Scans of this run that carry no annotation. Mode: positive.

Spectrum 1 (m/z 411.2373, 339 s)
m/z	Intensity
411.2354	100.0
409.3368	14.1
409.3305	12.8
409.2678	15.4
409.2004	29.2
385.6552	7.7
376.3054	7.7
369.1399	10.1
368.8226	15.1
367.9593	10.7
366.3958	13.8
352.2946	8.4
350.1574	17.8
348.3276	11.4
343.1360	10.4
339.1478	9.1
331.1758	18.1
323.2491	12.1
321.2057	15.8
313.2095	12.4
303.7582	13.8
293.2099	17.1
286.0670	12.4
280.1868	18.5
265.0402	14.1
261.2341	10.4
240.1520	14.8
206.1574	14.1
205.1500	14.8
167.0450	16.4
165.1266	12.1
161.9682	3.7
144.0638	13.4
133.0855	10.7
91.0526	16.4

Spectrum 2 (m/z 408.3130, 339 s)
m/z	Intensity
406.3139	59.6
396.9296	66.6
393.2675	100.0
387.1221	59.6
368.2075	77.2
353.4348	35.1
353.2061	59.6
345.1370	56.1
343.3683	10.5
339.2211	50.9
323.2278	70.2
321.1700	73.7
297.1145	43.8
293.2202	84.2
283.1762	49.1
279.2249	66.6
273.2612	64.9
270.2364	57.9
264.9624	80.7
255.1805	21.0
246.1380	64.9
227.1305	47.4
209.1514	71.9
191.8529	54.4
178.1290	77.2
139.0725	79.0
139.0138	57.9
109.1038	40.3
107.0802	73.7

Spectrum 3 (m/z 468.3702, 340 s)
m/z	Intensity
468.3673	100.0
466.2712	5.3
453.3467	18.6
447.1673	7.3
445.1580	6.0
434.3077	5.3
429.1471	6.7
427.7300	11.5
411.2997	5.3
355.1247	5.2
343.2320	7.5
340.1566	5.3
337.1133	7.3
331.0821	9.1
327.1576	5.2
307.2684	6.8
295.0634	6.3
289.1959	6.0
284.8902	5.3
277.1736	5.5
271.1271	8.5
265.0695	7.3
263.1548	5.8
259.2245	5.5
251.2096	5.8
224.9046	6.8
209.9640	7.5
200.1604	8.5
200.0654	6.5
199.1683	8.7
173.1339	6.0
123.1180	7.2
122.9547	6.3
121.1014	6.2
111.1212	9.3
98.8982	9.0

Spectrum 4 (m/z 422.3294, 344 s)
m/z	Intensity
422.3261	100.0
420.6837	6.9
420.3348	17.7
419.2766	8.0
414.4211	8.6
408.3341	6.5
407.3213	7.6
404.2144	8.6
394.7754	9.8
387.0084	8.2
384.1167	7.6
371.2610	6.5
361.1991	12.4
339.8700	8.6
337.2299	6.9
320.3007	7.3
317.1984	7.5
313.1777	9.0
309.2071	8.0
305.1540	8.6
267.1242	10.8
257.9537	7.3
247.1037	7.3
222.9746	7.1
208.0706	7.1
193.1174	10.8
184.0744	6.3
177.9882	7.3
172.1009	7.6
171.0999	7.1
149.1310	9.0
144.0996	21.4
127.9474	7.6
120.0392	8.8
117.0534	8.6
111.1190	8.6

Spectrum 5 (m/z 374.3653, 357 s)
m/z	Intensity
372.3512	92.6
372.1129	28.7
369.3234	24.1
355.9609	40.7
355.3469	57.4
354.9366	38.9
354.3307	38.9
337.3148	43.5
336.3229	100.0
336.1705	32.4
335.1686	82.4
333.1783	27.8
333.1528	37.1
317.2411	33.3
316.3001	40.7
313.3355	38.0
312.3190	53.7
306.2990	27.8
305.2967	53.7
300.8033	38.0
283.9939	44.5
268.2672	34.3
255.2314	35.2
254.2181	66.7
253.2139	88.9
219.1694	29.6
201.1392	38.9
190.7793	28.7
186.0888	42.6
154.9317	39.8
151.1917	24.1
103.0920	26.9
102.0901	40.7

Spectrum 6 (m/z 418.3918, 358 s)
m/z	Intensity
418.3858	100.0
416.8880	4.4
416.3924	6.8
416.3030	7.4
415.3088	5.7
413.7448	7.4
397.1515	5.8
393.2309	7.7
382.3168	6.6
365.1586	4.6
362.7364	4.1
361.2748	9.1
361.2256	7.2
359.1520	4.1
357.3553	6.8
357.1484	5.8
356.3510	8.5
347.2030	5.7
338.1588	5.0
335.1390	5.8
325.1661	9.3
320.2967	3.8
313.3240	4.4
312.3242	8.5
286.1746	5.8
284.2991	3.9
268.2965	7.1
253.1404	6.6
233.2294	5.8
209.1737	7.1
200.0624	6.8
147.0820	5.2
139.1029	5.8
132.1052	9.0
112.0334	5.3

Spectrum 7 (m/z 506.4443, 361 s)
m/z	Intensity
506.4405	100.0
504.2816	7.7
502.2107	6.3
483.1900	7.1
478.3333	6.1
465.1672	6.4
449.7927	6.3
447.8196	5.9
437.3403	7.7
427.3059	7.4
404.2505	5.9
377.2131	6.4
365.0750	7.4
339.1514	7.1
337.2994	6.6
333.1564	6.1
329.2052	8.5
312.3190	6.4
293.1826	8.4
291.1586	9.0
271.9370	8.7
269.2003	5.8
262.9965	5.6
235.8689	5.8
227.1995	6.1
198.0884	7.4
197.1540	5.9
184.0714	8.2
156.0608	7.2
146.1182	8.0
140.0670	7.4
135.0881	6.9
133.1062	5.6
133.0878	7.2
132.0933	7.1
124.0848	6.4

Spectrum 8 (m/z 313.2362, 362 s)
m/z	Intensity
313.2336	100.0
311.3069	3.9
311.1958	13.4
296.2986	4.9
294.2127	6.1
286.0973	5.8
271.1729	6.9
257.1777	8.9
251.1559	7.4
246.8129	4.3
222.0366	7.6
216.1219	5.8
209.0363	4.6
200.0456	4.2
199.0419	5.5
177.0072	5.2
162.9879	7.2
162.8838	2.6
154.9936	4.8
153.0868	5.8
118.9190	5.2
108.9666	6.9
104.9227	2.3
103.0495	4.9
87.9779	5.5

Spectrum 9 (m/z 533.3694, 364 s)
m/z	Intensity
533.3629	100.0
531.3585	29.4
528.3334	15.3
500.4372	9.5
500.2146	9.7
481.2622	13.0
458.3377	8.7
448.3082	9.0
443.2308	10.2
443.1772	13.8
435.2826	8.4
433.3001	8.7
427.3594	8.2
405.1554	8.2
393.1954	9.0
364.2997	8.4
356.1487	9.7
355.2929	11.8
352.1227	8.4
351.1300	9.2
347.2263	13.5
328.2129	12.3
305.2167	10.0
279.1118	9.0
269.1447	11.5
247.1194	8.7
241.1553	8.4
227.1935	11.0
227.1335	10.7
209.1514	11.8
163.1099	8.7

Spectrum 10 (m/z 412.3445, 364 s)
m/z	Intensity
412.3399	54.4
410.3240	100.0
410.2570	7.3
393.2072	7.9
385.7176	8.3
381.1504	6.5
380.2107	7.7
371.2036	11.2
371.1587	15.5
369.1627	11.7
363.3204	6.2
357.1296	8.3
356.3440	7.4
354.2770	6.1
351.2568	6.7
351.1599	5.8
344.0618	5.8
337.2043	7.1
335.2994	7.7
320.1362	8.2
300.1581	6.8
295.2609	30.9
286.1881	6.5
272.1831	6.2
251.2284	6.8
229.2017	7.1
205.1214	6.7
200.1356	5.9
199.1318	7.6
186.0942	5.8
185.0965	6.2
139.0583	6.5
132.1001	8.5
120.1047	5.9
118.0849	6.4
102.0921	8.0

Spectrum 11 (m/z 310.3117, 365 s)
m/z	Intensity
310.3119	100.0
308.3275	34.8
308.2840	24.1
303.1515	37.5
292.2939	38.4
292.2122	38.4
285.1521	50.0
282.7309	32.2
281.2905	40.2
280.2933	28.6
279.1583	26.8
276.1274	47.3
275.2089	40.2
263.1998	29.5
258.0849	50.0
243.2490	36.6
226.2106	12.5
223.9802	32.2
223.0787	34.8
211.1102	36.6
207.8726	19.6
200.0990	57.1
193.1313	44.7
185.0288	26.8
161.0980	35.7
157.1192	36.6
145.1000	42.0
136.1403	15.2
88.0619	27.7

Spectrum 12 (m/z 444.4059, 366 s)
m/z	Intensity
444.4036	100.0
442.7091	5.3
442.4035	4.4
442.3114	5.6
439.2488	5.6
428.3188	4.8
426.1181	4.4
425.3010	5.3
423.1326	5.4
401.1796	4.9
400.2314	4.7
393.9616	7.9
391.9811	4.9
385.2138	4.9
382.3599	6.1
372.1707	5.8
365.1551	4.4
362.2630	4.1
359.1448	5.6
357.1599	5.6
355.2631	5.8
353.2591	4.8
347.6966	5.9
338.3426	4.9
326.2115	4.1
326.0067	4.9
320.3369	4.7
299.0629	5.0
284.2792	6.6
283.2626	5.9
279.1319	5.2
277.9727	4.4
273.1396	4.3
256.9290	4.1
165.0730	5.7
146.1135	4.5

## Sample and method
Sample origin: Homo sapiens
Instrument: maXis
Extract: ethanol-water (1:1)
Clinical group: healthy
Method: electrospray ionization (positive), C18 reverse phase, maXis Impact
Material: skin swab
Study: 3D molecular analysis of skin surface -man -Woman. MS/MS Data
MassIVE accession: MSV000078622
